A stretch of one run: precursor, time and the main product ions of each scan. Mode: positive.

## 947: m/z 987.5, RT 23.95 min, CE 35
417.3/8.4
730.4/4.5
840.5/8.5
841.5/10.1
858.5/22.9
951.7/5.1
952.5/9.2
953.5/4.8
957.4/5.6
968.9/48.3
969.6/100.0
970.5/26.0

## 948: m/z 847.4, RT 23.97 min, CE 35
288.2/8.9
573.3/12.2
597.1/4.4
599.3/20.9
631.4/30.1
635.9/4.9
645.3/4.4
671.4/16.5
700.5/4.4
701.3/59.7
719.5/8.5
732.8/16.1
733.9/10.2
755.2/5.0
788.7/4.5
789.8/6.1
798.9/8.8
799.6/8.7
800.7/7.9
801.6/4.4
802.7/10.1
803.6/11.8
810.2/5.3
811.0/19.5
811.9/9.8
812.5/9.2
814.6/8.9
815.8/7.4
817.2/56.3
823.2/5.7
824.8/4.7
826.4/4.5
827.0/15.6
828.6/100.0
829.5/65.1
830.5/26.5

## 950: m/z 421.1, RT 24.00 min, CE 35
210.0/100.0
293.1/6.7
315.2/4.1
377.2/5.5
392.1/4.5
402.4/13.1
403.1/39.2
404.1/42.8

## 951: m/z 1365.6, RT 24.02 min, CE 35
417.2/8.1
617.4/5.3
713.4/4.0
730.5/6.7
731.4/4.6
823.6/4.1
840.5/20.4
841.6/24.7
858.5/31.7
969.5/4.7
1150.7/10.5
1303.3/4.1
1305.7/4.3
1312.7/7.9
1319.0/4.6
1320.3/4.3
1321.5/6.8
1323.5/4.7
1329.3/7.1
1330.5/19.6
1331.6/15.2
1334.8/6.8
1335.7/23.3
1345.0/4.5
1347.5/51.3
1348.7/100.0

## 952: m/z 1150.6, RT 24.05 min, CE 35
399.3/4.6
400.1/4.3
417.3/15.1
605.0/6.0
617.4/7.5
734.0/4.1
840.6/29.3
841.5/38.7
858.4/47.0
862.4/4.0
958.3/4.3
993.5/13.2
994.5/5.0
1021.4/5.0
1035.6/9.8
1088.5/4.8
1089.7/6.6
1090.5/7.2
1098.4/6.2
1103.7/4.9
1105.5/5.5
1106.4/9.3
1113.5/5.8
1114.2/15.4
1114.9/15.4
1115.6/10.0
1116.8/8.2
1127.9/4.9
1129.8/4.8
1130.9/5.1
1131.7/32.9
1132.6/55.0
1133.6/100.0

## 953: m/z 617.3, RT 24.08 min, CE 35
272.2/7.3
340.1/12.3
366.2/9.8
382.2/13.1
383.2/16.0
399.2/22.0
400.3/33.6
408.0/9.5
417.2/94.3
481.0/9.8
487.4/8.6
503.0/28.3
511.1/7.7
520.8/14.2
522.9/8.4
527.2/7.3
539.9/8.4
541.0/7.3
562.7/9.3
565.4/8.8
571.1/22.8
573.1/17.4
580.9/27.3
581.8/16.9
582.4/21.8
583.4/19.3
584.8/20.1
586.3/13.1
587.3/14.3
588.4/10.6
597.1/11.7
598.5/65.4
599.2/100.0
600.2/97.2
607.0/15.0
607.7/18.3

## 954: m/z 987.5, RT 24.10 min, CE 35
417.3/6.5
840.4/6.1
841.6/7.1
858.6/12.4
872.8/5.1
927.5/4.8
950.8/6.4
952.5/6.8
957.5/4.2
969.5/100.0
970.5/16.3

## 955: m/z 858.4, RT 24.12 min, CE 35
417.3/6.2
730.5/6.7
743.7/9.3
811.7/5.0
822.0/12.2
823.5/9.8
824.6/4.1
827.6/6.6
837.9/6.0
839.0/7.5
839.6/13.6
840.4/100.0
841.4/89.6

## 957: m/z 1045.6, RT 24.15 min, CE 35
391.4/5.1
489.4/4.4
521.1/7.5
539.3/4.4
590.4/4.3
634.2/4.8
652.4/5.5
680.5/4.4
741.5/12.8
749.5/4.0
758.6/20.9
810.5/5.0
827.5/4.1
828.3/4.9
845.5/9.1
853.6/4.1
930.7/8.8
980.7/5.8
983.1/5.2
983.7/7.3
985.5/7.0
997.7/15.1
998.9/5.4
1001.6/48.3
1006.7/5.2
1008.7/8.9
1009.6/18.1
1010.6/7.4
1015.6/47.1
1025.1/4.4
1026.0/6.3
1027.1/59.6
1027.7/100.0
1028.6/47.9

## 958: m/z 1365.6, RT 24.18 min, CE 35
417.4/10.6
582.3/4.9
601.2/6.0
617.4/4.3
636.4/5.2
730.6/8.8
731.5/6.6
749.4/4.6
802.4/5.0
820.2/4.7
840.7/12.8
841.5/24.1
858.6/32.4
931.3/7.8
1150.8/4.8
1261.0/6.9
1287.3/4.1
1300.7/5.4
1313.8/6.4
1318.6/4.8
1320.7/5.6
1323.5/15.3
1328.8/5.2
1330.0/8.3
1330.7/13.2
1331.6/10.7
1335.4/24.6
1336.0/11.5
1346.8/20.5
1347.7/44.5
1348.6/100.0

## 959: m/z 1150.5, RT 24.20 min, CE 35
400.4/5.0
417.3/15.3
546.4/6.7
580.4/6.3
667.6/4.9
824.4/6.0
840.5/23.0
841.5/37.0
857.9/12.0
858.5/57.0
993.3/5.3
994.5/7.6
1021.1/5.5
1035.5/6.2
1054.7/6.9
1072.6/7.6
1088.0/5.5
1088.9/8.4
1089.9/8.7
1090.7/7.2
1093.9/5.4
1096.2/5.6
1102.0/5.3
1104.6/5.5
1105.9/12.2
1106.5/12.8
1111.8/13.4
1114.3/40.0
1115.4/12.7
1116.4/7.8
1120.2/10.5
1129.8/6.8
1130.6/9.5
1131.6/24.2
1132.5/63.4
1133.6/100.0

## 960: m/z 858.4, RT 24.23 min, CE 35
730.5/5.7
743.8/14.3
822.1/13.4
823.4/5.7
825.8/7.0
828.2/4.2
838.0/9.1
839.4/18.8
840.5/100.0
841.5/71.7

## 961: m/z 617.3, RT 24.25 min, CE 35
272.2/8.9
323.2/10.5
382.1/19.5
383.2/12.4
399.3/20.3
400.3/19.1
407.3/9.5
408.0/15.2
417.3/100.0
481.1/14.5
487.4/9.7
503.0/26.1
520.3/9.0
522.9/11.1
565.6/10.4
570.6/8.9
571.4/13.2
572.5/9.6
573.2/17.7
578.8/13.5
580.7/28.2
581.7/11.8
582.4/19.1
583.3/10.8
584.7/22.6
586.0/11.9
587.2/24.9
588.6/9.0
596.9/18.9
598.5/97.1
599.3/91.5
600.3/96.4
601.3/12.4
606.5/10.7
607.5/20.7
608.1/12.2

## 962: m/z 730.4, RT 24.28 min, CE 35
399.4/5.3
417.3/17.8
502.2/5.3
529.5/5.2
531.7/9.3
573.2/5.9
594.0/5.0
615.9/18.1
617.1/6.5
636.9/7.4
668.1/7.4
669.4/6.1
670.5/11.4
684.0/5.8
685.0/9.2
685.9/6.5
686.8/6.6
691.2/8.5
694.0/20.1
694.7/6.7
695.5/7.6
696.5/8.5
697.8/17.7
698.7/9.3
700.0/22.8
705.8/9.1
707.6/8.2
709.9/20.7
711.1/10.4
712.0/100.0
713.2/79.4
714.8/11.2
715.7/6.4
719.9/6.4
720.8/17.7
721.6/5.1

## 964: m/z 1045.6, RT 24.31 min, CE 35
391.3/5.0
408.1/4.5
521.3/5.1
741.4/6.2
758.5/10.8
827.4/5.1
828.4/4.1
845.5/7.8
871.4/4.9
930.7/9.1
980.6/4.8
983.8/7.4
985.6/8.1
997.6/6.1
1000.9/7.5
1001.5/25.1
1009.1/17.2
1009.8/6.9
1010.6/4.8
1011.7/5.5
1013.0/4.2
1015.7/36.6
1025.5/4.8
1026.7/28.1
1027.6/100.0
1028.6/41.5

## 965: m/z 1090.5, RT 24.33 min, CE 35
557.3/5.9
574.3/5.1
614.4/4.8
716.3/11.0
830.5/6.4
881.4/5.1
887.7/5.3
890.6/5.8
898.3/5.8
904.4/18.6
915.7/4.9
916.5/11.6
943.4/6.3
953.6/5.9
975.9/11.5
993.4/4.9
1011.3/5.7
1011.9/6.0
1015.5/9.0
1027.6/6.7
1028.6/8.8
1030.0/9.7
1030.8/5.7
1044.5/5.0
1045.5/27.3
1046.6/35.8
1053.6/7.5
1054.3/16.7
1055.5/10.9
1056.5/6.2
1059.6/13.1
1060.5/5.1
1069.9/6.2
1071.5/38.2
1072.5/100.0
1073.6/62.8

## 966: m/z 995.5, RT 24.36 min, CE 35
439.2/12.0
461.1/9.8
472.1/13.4
479.2/9.9
557.4/9.3
590.4/6.9
607.3/13.9
608.3/11.7
617.3/9.8
625.3/48.8
635.3/25.1
692.5/6.6
701.6/7.1
702.6/18.7
720.3/37.7
736.4/33.0
746.1/7.4
754.4/40.9
764.4/24.0
784.4/6.5
803.3/6.8
831.4/15.5
849.4/74.0
867.4/45.5
880.5/13.5
881.2/7.6
881.9/6.6
935.2/6.9
951.4/6.6
959.1/31.5
962.9/8.5
965.2/11.3
975.1/14.2
976.7/88.9
977.5/100.0
978.3/12.3

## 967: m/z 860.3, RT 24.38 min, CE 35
599.1/21.8
617.2/24.6
659.2/16.2
672.2/7.0
677.4/24.0
687.3/5.7
688.2/6.9
714.2/5.6
730.3/8.2
731.7/11.4
732.5/53.5
733.6/29.8
746.4/7.3
747.1/10.7
764.7/4.8
765.4/9.1
774.3/12.1
781.9/5.4
783.2/26.4
800.3/65.5
801.3/90.9
806.3/4.6
808.3/5.4
814.7/6.2
815.9/6.2
816.5/19.0
817.4/9.1
824.6/15.2
825.4/17.3
826.4/5.9
830.4/4.6
831.3/5.1
841.1/13.5
842.4/42.3
843.3/100.0
844.4/9.0

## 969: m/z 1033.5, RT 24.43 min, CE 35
391.2/6.6
559.5/4.7
577.3/36.2
758.4/9.1
776.4/6.4
887.2/6.6
904.8/4.4
905.4/21.7
918.7/11.9
939.0/4.3
972.6/8.5
973.5/5.7
986.6/4.4
989.5/52.3
991.1/5.7
996.8/15.1
997.5/22.6
999.6/4.5
1000.6/4.7
1002.6/7.7
1003.6/5.6
1012.5/5.2
1013.8/8.7
1014.9/37.7
1015.6/100.0
1016.7/14.5

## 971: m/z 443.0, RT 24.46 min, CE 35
156.0/6.1
200.0/37.9
232.1/10.9
264.9/27.0
265.9/100.0
323.1/13.8
336.0/12.3
410.0/4.4
424.1/10.0
425.1/13.9
426.0/36.2

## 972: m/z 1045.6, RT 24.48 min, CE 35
521.4/4.8
635.5/4.5
698.3/4.0
741.5/9.2
758.7/12.3
827.4/4.5
828.4/8.1
845.3/4.9
930.8/8.3
931.7/5.5
983.3/9.8
985.3/10.2
997.3/7.7
1001.0/6.1
1001.7/28.9
1008.7/5.7
1009.5/12.6
1010.5/9.8
1015.5/37.0
1024.9/6.4
1026.7/39.4
1027.6/100.0
1028.6/34.1

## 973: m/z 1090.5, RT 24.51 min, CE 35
613.9/9.9
614.6/8.4
669.4/11.3
670.4/7.7
716.2/8.5
880.8/7.3
890.5/12.5
904.5/19.9
916.3/9.1
954.7/9.4
975.6/17.7
1009.6/7.2
1011.3/10.4
1012.5/7.3
1013.7/9.7
1015.5/10.4
1025.7/21.5
1026.7/13.5
1028.0/9.5
1028.7/13.2
1029.9/8.2
1030.6/12.8
1042.3/10.7
1045.2/28.1
1046.6/57.3
1048.5/7.9
1053.5/15.4
1054.4/21.9
1055.7/13.3
1056.4/7.8
1059.9/22.6
1060.7/10.7
1069.8/13.5
1071.7/92.8
1072.6/100.0
1073.6/74.0

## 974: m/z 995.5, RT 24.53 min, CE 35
371.1/7.8
439.1/10.8
472.2/9.9
479.2/8.8
557.4/10.0
607.3/13.0
608.3/12.6
617.4/9.1
625.3/55.0
635.2/17.6
701.9/16.7
702.5/22.3
720.3/37.1
736.3/27.4
746.3/8.3
754.2/31.3
764.4/10.1
803.4/8.2
813.6/6.8
821.5/6.9
831.3/20.2
849.0/12.9
849.6/58.5
864.5/11.1
866.5/7.6
867.5/41.1
880.6/13.0
950.5/8.9
951.5/6.8
959.1/42.9
964.6/6.7
975.1/16.2
976.0/6.6
976.8/53.4
977.6/100.0
978.5/17.8

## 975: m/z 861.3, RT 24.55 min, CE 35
599.1/11.1
617.3/13.8
659.1/11.4
672.4/4.4
677.2/24.3
688.2/9.0
702.3/4.4
714.4/11.6
729.1/4.4
732.5/64.8
733.6/21.2
746.8/18.3
747.5/8.3
756.0/4.8
765.3/11.1
774.2/9.0
782.2/7.1
783.3/18.7
799.6/10.6
800.4/53.5
801.4/61.3
814.7/5.6
816.3/27.3
817.5/14.7
822.8/7.1
824.1/4.6
825.0/21.0
825.7/7.4
828.8/7.9
830.3/6.9
831.4/6.0
840.7/8.6
841.5/7.2
842.4/37.1
843.2/100.0
844.3/9.6

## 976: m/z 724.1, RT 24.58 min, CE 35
304.1/18.2
443.0/45.5
512.6/17.2
513.3/58.6
538.1/8.7
547.1/18.6
565.0/9.3
588.0/36.6
609.3/10.5
610.1/45.3
617.1/14.7
629.8/12.3
631.7/8.7
650.1/10.3
651.1/12.7
659.5/12.3
663.2/9.4
666.3/16.2
680.3/18.4
682.5/10.8
685.3/9.1
688.0/32.7
689.3/10.4
690.2/17.9
692.0/24.7
693.5/39.7
694.3/10.7
701.3/9.7
703.6/17.6
704.6/16.8
705.6/100.0
706.4/80.9
707.2/65.8
714.2/19.9
715.0/10.4
715.7/10.3

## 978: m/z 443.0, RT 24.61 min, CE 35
156.1/6.2
200.0/36.4
232.0/9.4
234.0/4.4
264.9/25.8
266.0/100.0
323.0/16.0
336.1/12.1
409.9/6.3
424.1/9.4
425.0/17.7
426.0/42.1

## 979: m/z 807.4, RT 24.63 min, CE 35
305.2/5.0
322.1/100.0
437.2/25.0
693.0/4.7
770.8/4.3
772.5/6.0
788.3/4.9
789.3/32.4
790.5/18.8

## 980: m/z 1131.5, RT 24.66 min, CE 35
645.2/4.4
672.5/4.6
716.5/47.4
769.5/4.6
831.5/32.9
925.5/4.1
926.3/4.4
927.6/8.9
1016.6/7.5
1022.6/4.7
1040.6/25.2
1052.6/10.3
1065.6/4.6
1066.8/4.5
1069.7/7.1
1071.7/6.5
1083.4/18.2
1086.4/8.3
1087.6/43.1
1089.4/7.5
1094.3/4.7
1095.3/11.9
1096.5/8.4
1097.5/6.3
1100.9/8.2
1101.7/28.1
1111.1/4.2
1111.7/6.1
1112.9/40.5
1113.6/100.0
1114.6/42.0

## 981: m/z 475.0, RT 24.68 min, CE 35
264.1/6.7
265.9/23.7
295.8/24.9
298.0/13.3
338.0/6.9
430.2/7.4
431.0/6.6
432.0/4.7
439.1/9.0
440.0/5.2
441.9/6.7
443.0/7.6
446.3/4.5
456.3/26.4
457.3/93.0
458.0/100.0
465.4/4.4

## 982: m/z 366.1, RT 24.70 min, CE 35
138.0/85.2
167.9/63.0
186.0/22.6
203.9/67.6
237.2/4.1
287.9/5.0
290.1/5.2
302.1/6.9
305.3/4.6
306.1/10.3
319.3/4.5
320.0/8.3
321.0/5.8
322.0/16.4
323.1/8.6
324.3/5.0
325.0/4.6
329.9/9.5
331.7/13.5
334.1/28.1
337.2/6.8
338.1/10.0
345.9/4.8
347.4/25.7
348.0/100.0
349.0/15.5
349.8/4.3
356.6/9.6
366.0/7.4

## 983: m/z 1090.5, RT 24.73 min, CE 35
557.7/7.0
631.4/7.1
830.5/5.6
879.4/4.6
887.6/5.0
904.5/11.1
916.4/7.7
975.7/14.9
984.3/5.0
1012.5/4.7
1015.7/8.0
1024.9/5.2
1025.7/17.3
1026.6/7.7
1028.6/4.6
1029.6/4.7
1030.5/9.3
1035.7/4.3
1044.2/7.0
1045.4/22.2
1046.6/30.4
1047.9/4.5
1048.8/5.8
1053.8/24.2
1054.6/10.2
1055.7/8.0
1056.5/6.8
1057.1/4.9
1059.5/22.8
1060.8/9.7
1062.0/6.0
1069.7/13.8
1071.5/39.9
1072.4/100.0
1073.5/34.3
1074.2/5.8

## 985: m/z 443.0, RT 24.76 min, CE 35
155.9/5.4
200.0/34.3
232.1/9.8
265.0/27.4
266.0/100.0
323.0/15.3
336.1/11.8
409.9/5.7
424.1/11.6
425.0/19.3
426.1/42.2

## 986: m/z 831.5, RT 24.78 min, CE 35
305.2/6.4
339.1/4.9
344.3/5.0
362.1/24.0
368.3/4.8
475.3/10.9
497.4/6.4
509.3/7.1
510.2/5.6
514.4/6.6
532.4/61.9
566.3/8.0
613.4/7.7
629.4/6.9
630.9/5.5
631.5/30.6
639.0/5.0
649.4/10.7
657.3/7.1
667.4/14.9
685.3/27.6
703.4/45.6
716.6/16.7
753.4/5.1
771.4/22.2
778.4/4.5
787.4/4.6
794.9/15.6
795.6/11.3
796.3/10.7
798.9/4.3
801.6/5.9
810.9/5.7
812.6/39.7
813.5/100.0
814.5/4.7

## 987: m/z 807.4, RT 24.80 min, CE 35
305.2/5.7
322.2/100.0
437.3/23.1
692.8/5.4
771.0/7.3
772.3/7.4
788.8/10.9
789.5/27.0
790.5/18.5

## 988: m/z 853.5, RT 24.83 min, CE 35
624.4/6.0
663.4/8.3
707.3/8.4
725.4/100.0
738.8/6.3
788.5/7.9
793.4/12.5
809.5/7.6
817.1/5.0
823.5/4.8
834.6/13.4
835.4/21.2

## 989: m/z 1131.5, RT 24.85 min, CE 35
622.3/5.5
716.5/33.2
769.4/5.3
831.4/14.6
852.6/5.9
926.6/6.9
1002.5/6.2
1016.7/8.4
1039.6/5.2
1040.6/20.9
1052.4/5.3
1053.4/6.1
1068.5/4.3
1069.5/8.7
1070.6/7.7
1071.6/4.7
1083.6/11.3
1084.9/5.3
1086.7/14.0
1087.6/20.5
1094.4/7.3
1095.5/15.9
1096.6/9.0
1101.1/7.9
1101.7/20.0
1110.6/4.5
1112.7/39.9
1113.5/100.0
1114.5/30.1

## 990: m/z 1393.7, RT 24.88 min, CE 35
489.5/9.7
641.3/12.1
642.3/8.0
659.4/8.8
754.4/8.2
788.7/14.2
855.1/13.9
871.2/12.7
887.5/17.8
888.4/10.9
901.9/7.8
936.5/8.6
949.4/7.8
962.5/7.9
978.8/9.8
985.4/18.6
988.5/13.1
1040.7/12.1
1084.5/17.1
1101.4/21.4
1102.6/15.2
1119.2/12.3
1136.8/9.6
1247.6/10.4
1265.5/45.8
1283.3/8.7
1292.4/9.5
1295.4/13.2
1320.5/22.7
1331.4/10.9
1349.6/53.0
1356.9/37.7
1359.1/9.7
1374.6/40.8
1375.7/100.0
1376.7/33.1

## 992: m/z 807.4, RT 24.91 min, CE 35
305.3/6.4
322.2/100.0
437.2/24.5
692.8/7.9
770.6/5.4
772.3/5.7
787.0/5.7
788.4/17.5
789.4/29.7
790.4/21.9

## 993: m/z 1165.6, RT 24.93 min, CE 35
489.2/4.7
550.2/5.9
645.2/4.2
665.2/4.3
680.4/52.8
809.5/7.1
879.5/4.5
906.5/15.2
923.5/100.0
1087.5/4.0
1103.5/5.6
1104.6/5.6
1105.5/4.4
1121.0/7.3
1121.7/47.8
1129.4/15.1
1130.6/16.5
1146.9/16.8
1147.7/55.0
1148.6/50.0

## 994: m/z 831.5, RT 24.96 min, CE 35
362.3/19.1
368.2/5.4
475.3/8.6
497.3/4.6
509.4/5.7
510.3/4.5
514.4/5.8
532.4/41.2
566.3/7.2
613.5/6.7
629.2/8.2
631.4/28.6
649.4/6.6
657.2/6.7
667.4/13.4
685.4/30.2
703.3/61.2
716.7/17.9
753.4/6.0
771.4/23.7
778.6/6.4
787.3/7.4
794.1/4.1
794.8/11.2
795.7/14.4
796.7/6.5
799.0/4.5
800.0/8.3
801.4/6.7
810.7/6.9
812.6/53.2
813.6/100.0

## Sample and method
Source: Homo sapiens
Instrument: Thermo LTQ XL
Preparation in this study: Sweat pooled, frozen, lyophilized; SDS-PAGE in 2 gels (175 ug peptides or 2 ug protein), slices excised, in-gel digested, reversed-phase nanoLC-MS/MS (Easy-Spray PepMap) on LTQ XL.
Study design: In-gel proteomic characterization of pooled exercise-induced sweat to deepen coverage of the sweat protein content. Pooled sweat was separated on two SDS-PAGE gels with different loading (peptide-based vs protein-based), and gel slices were analysed.
Run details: method: gel loaded with 175ug_Peptide; treatment: exercise on treadmill; material: sweat; fraction: gel slice 2
Project: The in-gel proteomic characterization of exercise-induced sweat - (part III)
